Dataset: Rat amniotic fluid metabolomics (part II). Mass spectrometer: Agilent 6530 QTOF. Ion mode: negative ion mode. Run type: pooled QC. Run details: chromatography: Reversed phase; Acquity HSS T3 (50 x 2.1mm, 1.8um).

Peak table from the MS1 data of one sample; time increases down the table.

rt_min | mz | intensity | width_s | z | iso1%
20.10 | 345.132 | 2.3e3 | 5 | - | -
20.10 | 293.176 | 1.8e3 | 6 | - | -
20.10 | 132.943 | 1.4e3 | 19 | - | -
20.10 | 261.151 | 1.0e3 | 5 | - | -
20.11 | 275.165 | 2.1e3 | 5 | - | -
20.11 | 154.994 | 9.9e2 | 3 | - | -
20.11 | 136.892 | 1.6e3 | 22 | - | -
20.11 | 288.620 | 1.1e3 | 40 | 2 | 45
20.11 | 230.955 | 9.6e2 | 11 | - | -
20.12 | 104.954 | 1.3e3 | 47 | - | -
20.12 | 769.333 | 1.3e3 | 5 | 1 | 54
20.13 | 498.289 | 4.0e3 | 18 | 1 | 36
20.13 | 225.066 | 3.7e3 | 168 | - | -
20.13 | 779.363 | 2.1e3 | 4 | 1 | 43
20.13 | 255.231 | 1.0e3 | 28 | - | -
20.14 | 215.870 | 1.5e3 | 24 | - | -
20.15 | 201.891 | 1.2e3 | 5 | - | -
20.16 | 300.905 | 1.1e3 | 4 | - | -
20.17 | 134.889 | 2.8e3 | 7 | - | -
20.20 | 437.288 | 9.8e2 | 4 | - | -
20.21 | 92.928 | 1.1e3 | 76 | - | -
20.22 | 134.864 | 2.1e3 | 4 | - | -
20.22 | 244.971 | 9.5e2 | 6 | - | -
20.23 | 507.223 | 1.9e3 | 7 | 1 | 38
20.24 | 146.932 | 1.4e3 | 27 | - | -
20.26 | 154.998 | 1.0e3 | 3 | - | -
20.27 | 232.915 | 2.3e3 | 225 | - | -
20.27 | 350.210 | 2.1e3 | 9 | - | -
20.27 | 372.901 | 1.7e3 | 185 | - | -
20.27 | 132.945 | 1.3e3 | 4 | - | -
20.28 | 429.325 | 3.5e3 | 5 | 1 | 32
20.28 | 525.303 | 2.3e3 | 4 | 1 | 32
20.28 | 382.205 | 2.0e3 | 5 | 1 | 24
20.28 | 439.354 | 1.9e3 | 4 | 1 | 30
20.28 | 283.267 | 9.7e2 | 4 | - | -
20.29 | 219.848 | 1.5e3 | 36 | - | -
20.30 | 134.892 | 2.8e3 | 7 | - | -
20.30 | 265.855 | 9.5e2 | 4 | - | -
20.31 | 234.911 | 9.5e2 | 35 | - | -
20.31 | 198.930 | 1.0e3 | 16 | - | -
20.32 | 288.618 | 1.0e3 | 9 | - | -
20.33 | 301.180 | 1.2e3 | 5 | - | -
20.33 | 269.841 | 1.1e3 | 27 | - | -
20.34 | 166.924 | 2.0e3 | 218 | - | -
20.35 | 203.885 | 1.1e3 | 63 | - | -
20.36 | 134.889 | 2.8e3 | 4 | - | -
20.36 | 221.843 | 1.0e3 | 47 | - | -
20.36 | 508.876 | 1.0e3 | 15 | - | -
20.36 | 294.885 | 1.0e3 | 20 | - | -
20.37 | 132.944 | 1.4e3 | 6 | - | -
20.38 | 368.889 | 1.1e3 | 34 | - | -
20.39 | 258.056 | 1.0e3 | 46 | - | -
20.40 | 154.989 | 1.3e3 | 7 | - | -
20.41 | 397.223 | 1.2e3 | 6 | - | -
20.41 | 329.849 | 9.4e2 | 22 | - | -
20.43 | 300.901 | 1.3e3 | 4 | - | -
20.45 | 407.279 | 1.5e3 | 5 | - | -
20.46 | 136.892 | 1.6e3 | 21 | - | -
20.46 | 215.870 | 1.5e3 | 31 | - | -
20.48 | 269.840 | 1.5e3 | 52 | - | -
20.51 | 361.202 | 1.8e3 | 12 | - | -
20.51 | 243.196 | 1.7e3 | 25 | - | -
20.53 | 288.620 | 1.1e3 | 12 | - | -
20.55 | 257.819 | 1.4e3 | 66 | - | -
20.56 | 170.870 | 9.3e2 | 18 | - | -
20.56 | 271.835 | 1.1e3 | 38 | - | -
20.57 | 211.917 | 1.0e3 | 22 | - | -
20.59 | 136.891 | 1.6e3 | 2 | - | -
20.60 | 190.927 | 1.4e3 | 80 | - | -
20.60 | 192.928 | 1.1e3 | 26 | - | -
20.61 | 129.972 | 1.1e3 | 45 | - | -
20.61 | 219.847 | 1.5e3 | 40 | - | -
20.62 | 224.564 | 2.8e3 | 76 | - | -
20.62 | 431.242 | 1.1e3 | 8 | - | -
20.63 | 132.943 | 1.4e3 | 12 | - | -
20.64 | 146.931 | 1.4e3 | 23 | - | -
20.64 | 131.048 | 9.6e2 | 7 | - | -
20.65 | 440.888 | 1.5e3 | 70 | - | -
20.65 | 217.869 | 9.8e2 | 3 | - | -
20.66 | 293.179 | 1.4e3 | 12 | - | -
20.70 | 217.866 | 1.1e3 | 18 | - | -
20.70 | 243.199 | 9.6e2 | 4 | - | -
20.71 | 279.867 | 1.6e3 | 41 | - | -
20.71 | 175.959 | 1.5e3 | 90 | - | -
20.74 | 279.614 | 1.2e3 | 13 | - | -
20.75 | 235.858 | 1.2e3 | 59 | - | -
20.75 | 288.619 | 1.1e3 | 31 | - | -
20.76 | 315.254 | 1.3e3 | 4 | - | -
20.76 | 187.875 | 9.8e2 | 44 | - | -
20.77 | 431.245 | 1.1e3 | 4 | - | -
20.79 | 238.932 | 1.1e3 | 7 | - | -
20.81 | 136.893 | 1.4e3 | 4 | - | -
20.82 | 136.892 | 1.8e3 | 26 | - | -
20.82 | 300.902 | 1.4e3 | 115 | - | -
20.82 | 221.843 | 1.1e3 | 30 | - | -
20.83 | 165.896 | 9.9e2 | 29 | - | -
20.83 | 267.849 | 9.4e2 | 24 | - | -
20.86 | 377.270 | 1.5e3 | 56 | - | -
20.87 | 211.916 | 9.3e2 | 9 | - | -
20.88 | 146.932 | 1.4e3 | 6 | - | -
20.88 | 281.865 | 1.0e3 | 7 | - | -
20.88 | 158.977 | 9.7e2 | 12 | - | -
20.89 | 399.253 | 3.0e3 | 4 | 1 | 30
20.91 | 132.942 | 1.5e3 | 14 | - | -
20.92 | 215.869 | 1.6e3 | 17 | - | -
20.95 | 705.328 | 1.5e3 | 4 | 1 | 47
20.95 | 154.997 | 1.3e3 | 6 | - | -
20.95 | 695.300 | 1.0e3 | 5 | - | -
20.95 | 586.343 | 9.6e2 | 5 | - | -
20.96 | 132.944 | 1.5e3 | 6 | - | -
20.96 | 377.266 | 1.7e3 | 6 | - | -
20.97 | 211.918 | 1.0e3 | 19 | - | -
20.97 | 243.890 | 9.6e2 | 24 | - | -
21.00 | 170.870 | 1.2e3 | 30 | - | -
21.00 | 243.888 | 9.8e2 | 4 | - | -
21.01 | 376.225 | 4.5e3 | 9 | - | -
21.01 | 160.842 | 1.8e3 | 111 | - | -
21.01 | 329.851 | 1.1e3 | 42 | - | -
21.04 | 162.839 | 1.7e3 | 129 | - | -
21.08 | 316.947 | 1.0e3 | 17 | - | -
21.08 | 246.888 | 9.3e2 | 8 | - | -
21.11 | 250.144 | 3.6e3 | 4 | 1 | 20
21.11 | 154.993 | 1.2e3 | 5 | - | -
21.12 | 146.929 | 1.8e3 | 6 | - | -
21.15 | 269.212 | 2.8e3 | 6 | 1 | 21
21.15 | 288.617 | 1.1e3 | 3 | - | -
21.15 | 257.818 | 9.5e2 | 9 | - | -
21.16 | 304.914 | 2.8e3 | 558 | - | -
21.16 | 257.211 | 9.5e2 | 16 | - | -
21.16 | 217.864 | 9.4e2 | 11 | - | -
21.16 | 136.893 | 1.9e3 | 9 | - | -
21.16 | 281.864 | 1.2e3 | 72 | - | -
21.17 | 154.997 | 1.1e3 | 14 | - | -
21.19 | 285.206 | 1.5e3 | 5 | - | -
21.20 | 315.254 | 3.9e3 | 4 | 1 | 21
21.23 | 172.868 | 1.2e3 | 11 | - | -
21.24 | 219.847 | 1.1e3 | 9 | - | -
21.24 | 257.821 | 9.3e2 | 24 | - | -
21.25 | 415.319 | 1.5e3 | 3 | - | -
21.25 | 233.153 | 1.0e3 | 4 | - | -
21.26 | 378.268 | 1.0e3 | 12 | - | -
21.26 | 238.931 | 1.1e3 | 47 | - | -
21.27 | 288.619 | 1.1e3 | 12 | - | -
21.29 | 279.867 | 1.5e3 | 55 | - | -
21.29 | 391.281 | 1.5e3 | 7 | - | -
21.29 | 294.884 | 9.6e2 | 17 | - | -
21.30 | 280.620 | 1.5e3 | 7 | 2 | 37
21.30 | 279.163 | 9.5e2 | 20 | - | -
21.31 | 280.622 | 1.9e3 | 56 | 2 | 30
21.31 | 378.273 | 1.1e3 | 6 | - | -
21.32 | 502.269 | 1.7e3 | 4 | - | -
21.33 | 398.262 | 1.0e3 | 3 | - | -
21.33 | 398.203 | 1.0e3 | 3 | - | -
21.34 | 378.918 | 1.8e3 | 372 | - | -
21.34 | 246.887 | 1.2e3 | 5 | - | -
21.34 | 265.853 | 9.8e2 | 17 | - | -
21.36 | 288.623 | 1.1e3 | 3 | 2 | 43
21.36 | 339.215 | 1.2e3 | 4 | - | -
21.36 | 239.085 | 1.1e3 | 9 | - | -
21.37 | 211.917 | 1.2e3 | 20 | - | -
21.38 | 536.300 | 1.3e3 | 8 | - | -
21.39 | 333.135 | 9.8e2 | 14 | - | -
21.40 | 219.845 | 9.8e2 | 4 | - | -
21.41 | 160.937 | 9.7e2 | 5 | - | -
21.41 | 391.285 | 1.6e3 | 16 | - | -
21.41 | 547.293 | 1.2e3 | 3 | - | -
21.41 | 269.838 | 1.1e3 | 9 | - | -
21.41 | 260.909 | 9.4e2 | 23 | - | -
21.42 | 310.930 | 3.1e3 | 517 | - | -
21.44 | 239.082 | 1.1e3 | 17 | - | -
21.44 | 257.212 | 1.1e3 | 30 | - | -
21.44 | 246.886 | 9.8e2 | 4 | - | -
21.45 | 440.887 | 1.4e3 | 18 | - | -
21.45 | 184.914 | 1.1e3 | 48 | - | -
21.45 | 178.953 | 9.6e2 | 42 | - | -
21.46 | 272.231 | 1.1e3 | 5 | - | -
21.46 | 445.258 | 1.5e3 | 3 | - | -
21.46 | 276.160 | 1.2e3 | 4 | - | -
21.47 | 267.150 | 1.1e3 | 17 | - | -
21.48 | 446.904 | 9.6e2 | 36 | - | -
21.49 | 269.212 | 2.9e3 | 4 | 1 | 26
21.50 | 243.196 | 1.7e3 | 4 | - | -
21.50 | 284.875 | 9.6e2 | 12 | - | -
21.51 | 118.928 | 1.5e3 | 34 | - | -
21.51 | 135.899 | 1.1e3 | 45 | - | -
21.51 | 295.227 | 1.5e3 | 4 | - | -
21.51 | 508.874 | 1.3e3 | 38 | - | -
21.51 | 288.618 | 1.0e3 | 12 | - | -
21.52 | 294.887 | 9.7e2 | 6 | - | -
21.53 | 368.889 | 1.1e3 | 46 | - | -
21.53 | 246.889 | 9.9e2 | 7 | - | -
21.54 | 215.873 | 9.5e2 | 3 | - | -
21.55 | 219.847 | 1.0e3 | 20 | - | -
21.56 | 584.231 | 2.2e3 | 4 | 1 | 36
21.56 | 642.258 | 2.1e3 | 4 | 1 | 43
21.56 | 648.274 | 1.6e3 | 4 | - | -
21.56 | 235.858 | 1.2e3 | 67 | - | -
21.57 | 570.260 | 1.7e3 | 4 | 1 | 30
21.57 | 201.889 | 1.7e3 | 112 | - | -
21.57 | 225.066 | 1.6e3 | 31 | - | -
